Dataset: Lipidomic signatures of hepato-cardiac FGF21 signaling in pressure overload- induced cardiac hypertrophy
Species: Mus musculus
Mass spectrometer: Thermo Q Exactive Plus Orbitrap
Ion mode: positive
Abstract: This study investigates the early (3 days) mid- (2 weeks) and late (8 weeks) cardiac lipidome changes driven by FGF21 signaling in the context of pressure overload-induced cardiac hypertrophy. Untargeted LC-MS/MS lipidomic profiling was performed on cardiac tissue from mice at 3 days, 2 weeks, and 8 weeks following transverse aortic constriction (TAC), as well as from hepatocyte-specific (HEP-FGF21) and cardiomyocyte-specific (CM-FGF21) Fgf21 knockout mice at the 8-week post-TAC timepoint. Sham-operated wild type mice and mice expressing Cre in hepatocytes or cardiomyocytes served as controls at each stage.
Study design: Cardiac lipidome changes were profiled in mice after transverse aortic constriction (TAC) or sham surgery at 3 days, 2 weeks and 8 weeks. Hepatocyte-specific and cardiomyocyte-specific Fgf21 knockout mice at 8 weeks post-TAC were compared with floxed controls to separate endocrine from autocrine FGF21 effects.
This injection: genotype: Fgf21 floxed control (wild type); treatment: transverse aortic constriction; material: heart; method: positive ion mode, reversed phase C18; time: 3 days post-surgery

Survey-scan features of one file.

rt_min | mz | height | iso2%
7.73 | 415.2106 | 1.9e5 | -
7.73 | 802.5741 | 1.3e5 | -
7.73 | 747.8543 | 1.2e5 | -
7.73 | 189.3664 | 7.8e4 | -
7.73 | 206.1019 | 6.4e4 | -
7.75 | 354.2841 | 2.7e5 | -
7.75 | 786.4837 | 2.1e5 | -
7.75 | 918.6040 | 1.9e5 | -
7.75 | 910.6303 | 1.2e5 | -
7.75 | 827.5588 | 9.9e4 | -
7.75 | 180.1015 | 8.6e4 | -
7.75 | 327.0073 | 8.4e4 | -
7.75 | 266.2835 | 7.4e4 | -
7.75 | 502.3732 | 7.3e4 | -
7.77 | 762.5409 | 1.8e5 | -
7.77 | 730.5015 | 1.4e5 | -
7.77 | 486.5024 | 1.4e5 | -
7.77 | 805.4429 | 9.4e4 | -
7.77 | 408.3675 | 7.5e4 | -
7.77 | 227.2112 | 6.5e4 | -
7.79 | 843.5839 | 2.8e5 | -
7.79 | 512.4150 | 9.1e4 | -
7.79 | 846.5792 | 8.2e4 | -
7.79 | 500.3703 | 8.0e4 | -
7.79 | 253.1428 | 7.8e4 | -
7.79 | 813.5447 | 7.6e4 | -
7.79 | 171.1376 | 6.3e4 | -
7.81 | 860.6148 | 9.1e5 | 21
7.81 | 1490.0547 | 7.0e5 | 42
7.81 | 824.6263 | 3.1e5 | -
7.81 | 627.5342 | 3.1e5 | -
7.81 | 815.5754 | 1.6e5 | -
7.81 | 826.5552 | 1.6e5 | -
7.81 | 860.5945 | 1.5e5 | -
7.81 | 196.1328 | 1.1e5 | -
7.81 | 927.6777 | 8.5e4 | -
7.81 | 344.2423 | 8.4e4 | -
7.81 | 211.1324 | 8.1e4 | -
7.81 | 503.3190 | 7.6e4 | -
7.81 | 193.1220 | 7.5e4 | -
